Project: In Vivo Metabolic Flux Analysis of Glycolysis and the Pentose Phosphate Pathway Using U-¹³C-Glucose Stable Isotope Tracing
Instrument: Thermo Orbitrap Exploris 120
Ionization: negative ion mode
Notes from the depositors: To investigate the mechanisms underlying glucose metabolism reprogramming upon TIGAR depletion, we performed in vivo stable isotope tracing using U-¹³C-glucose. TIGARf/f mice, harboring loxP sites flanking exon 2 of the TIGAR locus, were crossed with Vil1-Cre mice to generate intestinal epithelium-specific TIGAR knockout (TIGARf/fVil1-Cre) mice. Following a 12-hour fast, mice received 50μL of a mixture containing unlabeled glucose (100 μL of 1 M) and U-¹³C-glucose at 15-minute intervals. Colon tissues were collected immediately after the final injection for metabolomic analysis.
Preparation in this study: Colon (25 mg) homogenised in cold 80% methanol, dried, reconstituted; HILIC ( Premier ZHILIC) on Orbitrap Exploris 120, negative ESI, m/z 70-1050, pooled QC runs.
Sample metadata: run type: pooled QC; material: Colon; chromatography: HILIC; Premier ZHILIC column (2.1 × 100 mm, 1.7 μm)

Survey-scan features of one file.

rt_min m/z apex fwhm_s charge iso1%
0.45 487.3093 2.0e5 2 - -
0.45 285.2435 1.5e6 4 - -
0.45 810.5290 1.5e6 6 1 46
0.45 267.1966 1.3e6 2 1 17
0.45 134.8947 1.3e6 2 - -
0.45 884.5375 8.7e5 6 - -
0.45 786.5291 7.1e5 5 - -
0.45 255.1966 5.7e5 2 - -
0.45 464.2782 5.7e5 3 - -
0.45 789.5479 5.1e5 5 - -
0.45 828.6115 4.5e5 2 - -
0.45 759.5650 4.4e5 2 - -
0.45 634.4089 4.3e5 2 - -
0.45 526.2575 3.8e5 5 - -
0.45 249.1496 3.4e5 6 - -
0.45 778.5966 3.1e5 3 - -
0.45 819.5180 2.5e5 3 - -
0.45 641.0905 2.2e5 9 - -
0.46 248.1326 1.4e6 2 - -
0.46 375.2905 1.4e6 3 1 30
0.46 214.0986 9.3e5 2 - -
0.46 609.3967 8.2e5 5 - -
0.46 585.3517 8.2e5 4 1 36
0.46 187.0876 7.5e5 2 - -
0.46 881.5183 5.8e5 5 - -
0.46 235.1373 5.6e5 2 - -
0.46 804.6124 4.9e5 3 - -
0.46 261.1861 4.3e5 2 - -
0.46 802.5969 4.2e5 4 - -
0.46 229.1809 3.9e5 2 - -
0.46 824.5813 3.9e5 2 - -
0.46 611.4118 2.9e5 2 - -
0.46 632.3934 2.8e5 2 - -
0.46 291.1967 2.8e5 3 - -
0.46 214.1449 2.6e5 2 - -
0.46 606.3413 2.1e5 3 - -
0.46 275.1436 5.9e5 2 - -
0.46 183.0047 4.9e5 1 - -
0.46 638.4403 3.8e5 2 - -
0.46 584.3577 3.4e5 4 - -
0.46 628.1985 2.8e5 3 - -
0.47 883.5340 1.6e6 5 - -
0.47 243.1966 9.5e5 3 1 19
0.47 887.5599 8.3e5 5 - -
0.47 553.2762 7.8e5 5 - -
0.47 636.4246 7.3e5 3 - -
0.47 596.3933 7.1e5 5 - -
0.47 836.5396 6.8e5 6 - -
0.47 433.3322 5.3e5 2 - -
0.47 441.3010 3.7e5 5 - -
0.47 558.3335 3.7e5 3 - -
0.47 787.5327 3.7e5 5 - -
0.47 328.2127 3.0e5 2 - -
0.47 535.3041 3.0e5 3 - -
0.47 800.5815 2.8e5 4 - -
0.47 736.4054 2.7e5 1 - -
0.47 558.2923 2.7e5 3 - -
0.47 481.2766 2.3e5 4 - -
0.47 861.5489 5.4e5 2 - -
0.47 610.4091 5.2e5 4 - -
0.47 246.1169 3.0e5 2 - -
0.47 379.2490 2.9e5 5 - -
0.47 855.5024 2.8e5 6 - -
0.47 131.0714 2.2e5 2 - -
0.48 538.3513 1.3e6 5 1 29
0.48 199.0071 1.0e6 1 - -
0.48 485.3271 8.5e5 4 - -
0.48 533.2886 8.5e5 6 - -
0.48 313.2385 8.3e5 4 1 26
0.48 162.9824 6.0e5 1 - -
0.48 183.1390 4.6e5 4 - -
0.48 437.2673 4.4e5 4 - -
0.48 245.0125 3.8e5 1 - -
0.48 211.0563 3.7e5 1 - -
0.48 265.1810 3.6e5 2 - -
0.48 220.1468 2.2e5 1 - -
0.48 272.0961 2.0e5 1 - -
0.48 230.9969 1.4e6 1 - -
0.48 606.3778 1.4e6 6 1 36
0.48 480.2735 8.8e5 5 - -
0.48 309.1706 8.6e5 3 - -
0.48 510.2918 8.1e5 5 - -
0.48 93.0094 6.8e5 1 - -
0.48 135.0452 5.8e5 1 - -
0.48 315.2541 5.8e5 5 - -
0.48 226.0072 5.0e5 2 - -
0.48 504.2733 5.0e5 5 - -
0.48 260.1437 3.8e5 1 - -
0.48 151.0401 3.5e5 1 - -
0.48 630.3776 3.3e5 6 1 54
0.48 234.1168 3.3e5 2 - -
0.48 254.1398 3.3e5 8 - -
0.48 637.4282 3.1e5 3 - -
0.48 503.2649 2.9e5 2 - -
0.48 99.0087 2.9e5 2 - -
0.48 479.2650 2.9e5 3 - -
0.48 777.5841 2.8e5 3 - -
0.48 120.0316 2.6e5 76 - -
0.48 798.5655 2.2e5 1 - -
0.48 859.5339 1.2e6 5 1 61
0.48 569.3658 9.6e5 5 - -
0.48 384.9715 7.0e5 6 - -
0.48 564.3502 3.7e5 5 - -
0.48 594.3775 3.3e5 4 - -
0.48 583.3582 2.0e5 2 - -
0.49 833.5183 1.0e6 5 - -
0.49 227.1653 4.5e5 4 - -
0.49 154.9474 2.7e5 3 - -
0.49 472.2187 2.6e5 4 - -
0.49 344.2442 2.5e5 2 - -
0.49 531.3051 2.1e5 3 - -
0.49 604.3625 1.2e6 6 1 35
0.49 395.1242 5.1e5 2 - -
0.49 368.1051 4.6e5 1 - -
0.49 409.1100 3.3e5 2 - -
0.49 534.2922 3.1e5 4 - -
0.49 831.5028 2.2e5 2 - -
0.50 531.2727 1.4e6 5 1 36
0.50 414.2134 1.3e6 3 1 27
0.50 557.3201 1.2e6 5 1 25
0.50 473.3272 1.0e6 5 1 41
0.50 469.2959 7.8e5 4 1 32
0.50 557.2893 7.7e5 5 - -
0.50 300.1024 7.3e5 1 - -
0.50 585.3860 5.9e5 6 - -
0.50 497.2884 5.3e5 5 - -
0.50 636.3492 4.8e5 4 - -
0.50 478.2578 4.5e5 4 - -
0.50 532.3411 4.5e5 4 - -
0.50 169.1234 3.9e5 3 - -
0.50 882.5239 3.6e5 5 - -
0.50 492.3460 3.5e5 6 - -
0.50 255.0523 3.3e5 1 - -
0.50 652.3234 3.0e5 18 - -
0.50 281.1394 2.1e5 8 - -
0.50 269.1395 9.6e5 3 - -
0.50 566.3824 9.2e5 5 1 26
0.50 167.0201 8.5e5 1 - -
0.50 566.3459 6.4e5 4 - -
0.50 149.0096 5.1e5 2 - -
0.50 534.3565 5.1e5 5 - -
0.50 291.1384 3.7e5 1 - -
0.50 501.3004 3.1e5 4 - -
0.50 165.9790 2.9e5 2 - -
0.50 283.1915 2.8e5 6 - -
0.51 557.3547 1.3e6 4 - -
0.51 563.3466 1.1e6 5 - -
0.51 220.1013 6.6e5 2 - -
0.51 626.3464 6.2e5 5 1 38
0.51 501.3221 4.8e5 4 - -
0.51 561.3309 4.5e5 6 - -
0.51 201.1496 2.9e5 4 - -
0.51 570.3681 2.5e5 3 - -
0.51 486.2982 2.4e5 3 - -
0.51 1032.6635 2.3e5 2 - -
0.51 408.2601 2.2e5 2 - -
0.51 215.1652 1.3e6 2 - -
0.51 457.3324 8.9e5 5 - -
0.51 1049.6780 6.8e5 3 - -
0.51 116.9286 6.3e5 1 - -
0.51 490.3304 3.7e5 4 1 39
0.51 488.3139 3.6e5 5 - -
0.51 541.3706 3.1e5 5 - -
0.51 451.3047 2.7e5 7 - -
0.51 72.9931 2.7e5 4 - -
0.51 387.1945 2.6e5 3 - -
0.51 807.5022 2.5e5 4 - -
0.51 349.2020 2.4e5 3 - -
0.52 528.3095 1.1e6 4 1 29
0.52 508.2764 8.4e5 4 - -
0.52 107.0502 5.2e5 1 - -
0.52 862.5543 3.2e5 5 - -
0.52 495.2727 3.0e5 2 - -
0.52 510.3469 2.6e5 5 - -
0.52 119.0170 2.5e5 18 - -
0.52 273.1344 2.3e5 3 - -
0.52 465.3180 1.4e6 5 1 16
0.52 494.3253 5.9e5 4 - -
0.52 297.1344 4.0e5 2 - -
0.52 203.0020 2.8e5 1 - -
0.52 505.2572 2.5e5 3 - -
0.52 556.3264 4.9e5 9 - -
0.52 536.2087 4.7e5 3 - -
0.52 959.6450 2.9e5 3 1 76
0.52 562.2241 2.5e5 5 - -
0.52 606.9422 2.1e5 4 - -
0.52 193.0255 2.0e5 1 - -
0.52 405.1909 2.0e5 1 - -
0.53 540.3669 1.3e6 4 - -
0.53 450.2991 8.1e5 4 - -
0.53 734.3638 6.8e5 2 - -
0.53 690.3370 5.9e5 1 1 43
0.53 277.1228 5.8e5 2 - -
0.53 481.2574 5.5e5 3 1 41
0.53 369.2141 5.1e5 2 - -
0.53 716.3522 4.9e5 2 - -
0.53 285.2071 4.5e5 4 - -
0.53 732.3480 4.4e5 1 - -
0.53 458.3359 3.9e5 5 - -
0.53 138.5876 2.8e5 4 - -
0.53 487.3428 2.7e5 6 - -
0.53 129.0557 2.4e5 3 - -
0.53 460.2833 2.0e6 3 1 22
0.53 975.6416 1.4e6 2 1 56
0.53 973.6258 1.1e6 2 1 56
0.53 502.2940 1.1e6 3 1 36
0.53 931.6158 7.3e5 2 1 52
0.53 580.2352 6.1e5 4 - -
0.53 466.3302 6.1e5 4 1 33
0.53 405.1431 4.7e5 2 - -
0.53 957.6310 4.3e5 3 1 65
0.53 492.3095 4.2e5 4 - -
0.53 788.5079 4.1e5 2 - -
0.53 270.2075 3.5e5 1 - -
0.53 1003.6720 3.2e5 3 - -
0.53 999.6416 2.9e5 2 - -
0.53 535.3154 2.8e5 2 - -
0.53 448.2832 2.6e5 4 - -
0.53 558.3568 2.2e5 4 - -
0.54 466.2940 2.0e6 3 1 27
0.54 329.2334 1.5e6 2 1 18
0.54 143.1078 1.3e6 1 - -
0.54 947.6101 1.2e6 2 1 63
0.54 129.0194 9.6e5 1 - -
0.54 450.2068 8.9e5 1 1 23
0.54 199.1340 7.8e5 2 - -
0.54 274.1118 6.9e5 1 - -
0.54 360.1963 6.8e5 2 - -
0.54 335.2229 6.4e5 5 - -
0.54 189.1285 6.3e5 2 - -
0.54 99.0087 6.1e5 2 - -
0.54 598.3723 6.1e5 2 - -
0.54 375.0343 6.0e5 2 - -
0.54 233.0965 5.2e5 1 - -
0.54 434.2675 4.1e5 2 - -
0.54 185.1183 4.1e5 1 - -
0.54 287.2227 4.0e5 2 - -
0.54 1001.6562 3.4e5 2 - -
0.54 959.6102 3.4e5 2 1 52
0.54 237.1496 3.3e5 2 - -
0.54 251.1289 3.3e5 2 - -
0.54 301.1228 3.3e5 1 - -
0.54 884.6020 3.1e5 2 - -
0.54 85.0295 3.0e5 3 - -
0.54 260.0963 2.9e5 1 - -
0.54 341.2695 2.9e5 2 - -
0.54 463.3431 2.8e5 4 - -
0.54 435.2516 2.4e5 12 - -
0.54 530.3252 2.3e5 6 - -
0.54 317.2122 2.1e5 2 - -
0.54 353.2333 2.1e6 2 1 24
0.54 221.0819 1.7e6 1 1 13
0.54 233.1183 1.4e6 1 - -
0.54 203.0824 1.4e6 2 - -
0.54 565.3019 8.4e5 1 - -
0.54 165.0921 6.4e5 1 - -
0.54 271.2068 6.3e5 2 - -
0.54 422.2677 5.8e5 3 1 44
0.54 177.0921 5.7e5 1 - -
0.54 914.6491 4.5e5 2 1 53
0.54 199.1703 4.5e5 4 - -
0.54 219.0775 4.1e5 1 - -
0.54 327.2178 3.9e5 1 - -
0.54 933.5949 3.9e5 1 - -
0.54 804.5034 3.7e5 2 - -
0.54 438.2625 3.3e5 3 - -
0.54 830.5191 3.3e5 2 - -
0.54 170.9881 3.2e5 2 - -
0.54 301.1575 3.2e5 1 - -
0.54 832.5336 3.1e5 1 1 60
0.54 498.2624 2.9e5 3 - -
0.54 576.3305 2.9e5 6 - -
0.54 235.1339 2.9e5 1 - -
0.54 227.1289 2.8e5 1 - -
0.54 971.6101 2.7e5 3 - -
0.54 381.2647 2.5e5 2 - -
0.54 468.2732 2.3e5 3 - -
0.54 201.1132 2.3e5 1 - -
0.54 133.0143 2.2e5 2 - -
0.54 915.5841 2.2e5 2 - -
0.54 846.5496 2.1e5 1 - -
0.55 438.2990 2.0e6 2 1 22
0.55 93.0346 1.8e6 1 - -
0.55 296.0823 1.4e6 1 - -
0.55 489.3222 9.8e5 2 - -
0.55 487.3066 9.4e5 2 - -
0.55 369.2281 9.0e5 3 1 32
0.55 201.0710 7.0e5 3 - -
0.55 570.3410 6.7e5 3 1 40
0.55 551.2546 6.3e5 1 - -
0.55 211.1340 5.7e5 5 - -
0.55 329.1905 5.3e5 1 - -
0.55 79.9573 5.2e5 2 - -
0.55 408.2521 4.7e5 2 - -
0.55 192.0700 4.5e5 1 - -
0.55 424.2470 4.0e5 2 - -
0.55 349.2384 3.9e5 1 - -
0.55 270.1170 3.4e5 1 - -
0.55 449.3273 3.1e5 3 - -
0.55 550.3154 2.9e5 4 - -
0.55 356.1034 2.7e5 1 - -
0.55 257.1759 2.7e5 1 - -
0.55 387.2540 2.6e5 2 - -
0.55 259.1915 2.4e5 1 - -
0.55 173.9908 2.3e5 1 - -
0.55 668.3240 2.0e5 2 - -
0.55 783.5781 1.2e6 2 1 51
0.55 427.2621 5.9e5 2 - -
0.55 496.3045 5.0e5 4 - -
0.55 331.2492 3.9e5 2 - -
0.55 190.0874 3.9e5 1 - -
0.55 457.2962 3.7e5 2 - -
0.55 844.5703 3.7e5 2 - -
0.55 498.2904 3.0e5 4 - -
0.55 870.5862 2.8e5 2 - -
0.55 872.6017 2.8e5 2 1 62
0.55 327.2542 2.5e5 2 - -
0.55 592.3617 2.5e5 1 - -
0.55 447.3118 2.2e5 2 - -
0.56 405.2646 1.5e6 2 1 26
0.56 465.2858 6.8e5 2 - -
0.56 663.3181 2.7e5 4 1 51
0.56 473.2895 2.6e5 1 - -
0.56 429.2591 2.4e5 1 - -
0.56 159.1026 2.2e5 2 - -
0.56 141.0170 4.0e5 19 - -
0.56 136.8917 4.0e5 22 - -
0.57 504.2633 3.9e5 5 1 23
0.57 473.2817 2.1e5 2 - -
0.57 554.3743 3.0e5 3 - -
0.57 179.0561 3.0e5 15 - -
0.58 190.0345 3.0e5 2 - -
0.59 89.0244 2.9e5 42 - -
0.60 112.9856 9.9e5 4 - -
0.60 109.0295 2.8e5 2 - -
0.61 696.3577 2.1e5 11 - -
0.63 95.0251 3.8e5 2 - -
0.63 125.0357 2.6e5 4 - -
0.64 585.3519 3.1e5 15 - -
0.66 134.8947 9.3e5 2 - -
0.66 236.1054 2.7e5 16 - -
0.67 73.0295 4.8e5 28 - -
0.68 241.0830 1.1e6 5 1 14
0.69 134.8947 8.3e5 2 - -
0.70 491.2392 2.1e5 15 - -
0.71 247.0282 3.8e5 4 1 12
0.71 239.0310 5.9e5 4 1 13
0.71 277.0597 2.7e5 6 - -
0.71 692.3162 2.1e5 4 1 32
0.72 154.9474 3.9e5 10 - -
0.72 171.1027 3.4e5 11 - -
0.72 302.0267 2.2e5 4 - -
0.72 196.9943 2.1e5 13 - -
0.72 162.9029 2.4e5 2 - -
0.73 173.9866 2.5e5 2 - -
0.73 174.0230 3.9e5 5 - -
0.74 137.0244 2.5e5 3 - -
0.75 168.9894 5.8e5 3 - -
0.77 200.0135 6.9e5 4 1 7
0.77 154.9474 4.4e5 4 - -
0.77 172.9579 3.0e5 12 - -
0.78 111.0200 1.7e6 1 - -
0.80 182.0459 3.0e5 4 1 12
0.80 243.0445 2.1e5 6 - -
0.81 606.3526 1.1e6 2 1 31
0.81 634.3841 3.5e5 3 1 38
0.81 112.0170 2.1e5 2 - -
0.81 245.0292 2.1e5 2 - -
0.83 168.9894 5.5e5 5 1 4
0.83 321.0950 2.1e5 10 1 16
0.83 129.0557 9.1e5 7 - -
0.84 116.9286 1.4e6 16 - -
0.84 112.0516 4.9e5 4 1 8
0.84 217.0176 5.6e5 3 1 12
0.85 112.0517 5.2e5 4 - -
0.86 233.0125 6.1e5 2 1 10
0.86 134.8947 5.6e5 8 - -
0.86 232.8592 3.2e5 1 - -
0.87 201.0255 9.9e5 22 - -
0.88 227.0674 8.3e5 3 1 10
0.89 263.0440 3.4e5 4 1 13
0.89 116.9286 1.5e6 3 - -
0.89 259.0459 3.1e5 5 1 12
0.90 149.0608 6.6e5 4 - -
0.90 189.0339 3.2e5 4 1 14
0.90 311.2228 2.2e5 14 - -
0.91 116.9286 1.4e6 6 - -
0.92 168.9894 5.3e5 3 - -
0.92 136.0040 2.6e5 4 - -
0.93 223.0360 2.1e6 3 1 10
0.93 522.2838 4.7e5 38 - -
0.93 146.9660 4.0e5 13 - -
0.93 233.0125 8.3e5 2 1 10
0.94 562.2553 3.2e5 13 1 27
0.94 112.0517 4.9e5 12 - -
0.94 526.3052 2.8e5 25 - -
0.94 194.9058 3.1e5 9 - -
0.94 150.9889 2.7e5 3 - -
0.94 168.9994 2.3e5 3 - -
0.95 546.2816 3.9e5 13 - -
